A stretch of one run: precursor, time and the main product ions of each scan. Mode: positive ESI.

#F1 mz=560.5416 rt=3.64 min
    503.767 (4)
    489.233 (7)
    413.217 (5)
    393.185 (4)
    392.181 (19)
    317.167 (6)
    316.165 (17)
    298.155 (3)
    288.170 (2)
    247.114 (2)
    246.116 (9)
    245.113 (100)
    229.155 (2)
    217.135 (6)
    213.125 (2)
    169.098 (13)

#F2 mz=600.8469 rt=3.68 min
    599.329 (100)
    582.302 (3)
    503.280 (3)
    502.275 (4)
    484.268 (3)
    474.209 (10)
    467.237 (3)
    440.249 (3)
    439.244 (12)
    321.176 (2)
    320.172 (3)
    314.171 (9)
    272.136 (2)
    223.119 (3)
    217.132 (3)
    217.118 (7)
    183.123 (2)

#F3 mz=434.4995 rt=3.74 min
    429.221 (7)
    428.286 (14)
    414.263 (7)
    412.255 (14)
    410.228 (7)
    400.290 (10)
    388.248 (13)
    385.209 (7)
    384.710 (11)
    369.248 (26)
    354.222 (8)
    353.218 (14)
    326.854 (8)
    321.715 (7)
    316.204 (7)
    315.202 (22)
    297.192 (18)
    293.186 (8)
    287.208 (8)
    270.182 (8)
    257.167 (7)
    256.167 (18)
    253.155 (11)
    245.132 (14)
    244.130 (100)
    228.105 (8)
    227.102 (14)
    216.135 (29)

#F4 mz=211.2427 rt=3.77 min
    209.127 (19)
    194.117 (34)
    183.150 (100)
    166.123 (14)
    165.140 (14)
    154.075 (36)

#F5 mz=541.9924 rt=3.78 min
    530.291 (15)
    513.283 (4)
    512.282 (7)
    510.269 (4)
    502.299 (5)
    431.225 (6)
    428.286 (4)
    412.255 (3)
    410.295 (3)
    393.681 (3)
    379.682 (4)
    370.720 (4)
    369.247 (4)
    347.688 (4)
    336.677 (3)
    320.154 (6)
    315.204 (6)
    314.171 (6)
    308.198 (3)
    303.129 (5)
    280.167 (3)
    245.134 (19)
    244.130 (100)
    227.104 (10)
    216.135 (11)
    216.097 (15)
    213.159 (5)
    211.144 (6)

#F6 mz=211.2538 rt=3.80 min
    209.129 (62)
    194.117 (61)
    183.150 (100)
    155.156 (47)
    154.074 (74)

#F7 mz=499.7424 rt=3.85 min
    476.216 (16)
    475.212 (31)
    474.208 (100)
    456.197 (9)
    447.215 (10)
    446.215 (23)
    387.202 (14)
    369.190 (10)
    364.179 (16)
    363.176 (53)
    359.206 (8)
    347.153 (9)
    346.151 (31)
    339.203 (8)
    329.181 (17)
    328.679 (14)
    318.154 (20)
    315.174 (8)
    314.172 (66)
    302.160 (10)
    296.160 (14)
    272.138 (14)
    266.125 (9)
    263.138 (9)
    227.104 (8)
    217.119 (53)
    209.092 (10)
    191.082 (10)

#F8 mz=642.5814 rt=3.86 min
    640.366 (13)
    528.284 (5)
    527.279 (5)
    502.779 (5)
    430.231 (4)
    395.192 (6)
    367.169 (10)
    366.165 (52)
    364.187 (8)
    351.174 (5)
    348.157 (5)
    327.202 (12)
    325.188 (8)
    316.188 (8)
    314.170 (8)
    281.139 (4)
    280.137 (14)
    279.134 (100)
    278.159 (4)
    277.154 (19)
    250.162 (6)
    249.160 (18)
    230.112 (5)
    212.104 (5)
    211.145 (4)
    185.093 (6)
    184.981 (4)
    183.149 (5)

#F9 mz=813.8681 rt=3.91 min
    599.329 (6)
    598.326 (22)
    597.323 (69)
    579.309 (8)
    569.329 (6)
    553.296 (6)
    530.307 (7)
    529.306 (37)
    528.302 (100)
    510.290 (6)
    499.261 (5)
    498.254 (9)
    497.279 (6)
    496.277 (14)
    484.314 (5)
    410.224 (5)
    409.973 (6)
    387.188 (6)
    384.963 (5)
    383.192 (11)
    318.166 (46)
    313.195 (11)
    312.192 (60)
    294.181 (14)
    286.138 (5)
    218.121 (5)
    217.118 (21)
    211.144 (14)

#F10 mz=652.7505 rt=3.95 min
    441.252 (5)
    440.251 (23)
    410.283 (2)
    409.281 (8)
    381.286 (4)
    311.216 (5)
    310.213 (18)
    245.133 (11)
    244.130 (100)
    213.160 (8)
    197.129 (7)
    185.165 (2)
    169.134 (3)

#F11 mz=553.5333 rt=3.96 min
    506.332 (7)
    441.252 (40)
    440.250 (80)
    411.282 (9)
    410.280 (7)
    409.278 (24)
    381.287 (10)
    343.196 (14)
    326.169 (7)
    325.189 (10)
    313.693 (7)
    311.215 (14)
    310.212 (34)
    308.160 (8)
    296.197 (10)
    245.132 (23)
    244.163 (7)
    244.130 (100)
    231.117 (11)
    230.113 (90)
    229.155 (18)
    215.142 (7)
    213.158 (12)
    213.125 (9)
    213.089 (11)
    212.104 (14)
    211.144 (17)
    197.128 (9)

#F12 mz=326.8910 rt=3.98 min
    311.213 (3)
    310.213 (9)
    282.217 (5)
    245.133 (11)
    244.130 (100)
    228.106 (3)
    227.103 (23)
    214.162 (3)
    213.160 (28)
    211.144 (10)
    198.124 (3)
    197.129 (12)
    191.148 (5)
    186.168 (3)
    185.165 (33)
    183.149 (5)
    170.136 (2)
    169.134 (16)
    147.078 (3)

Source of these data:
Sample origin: Sorangium cellulosum
Mass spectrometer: maXis 4G
This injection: extract: culture extract; method: auto-MS2; medium: P medium; strain: So ceGT47
Dataset: Sorangium cellulosum So ce38 and So ceGT47, various media, auto-MS2 and SPL-MS2
Tags: myxobacteria, Sorangium cellulosum, SPL-MS2
Repository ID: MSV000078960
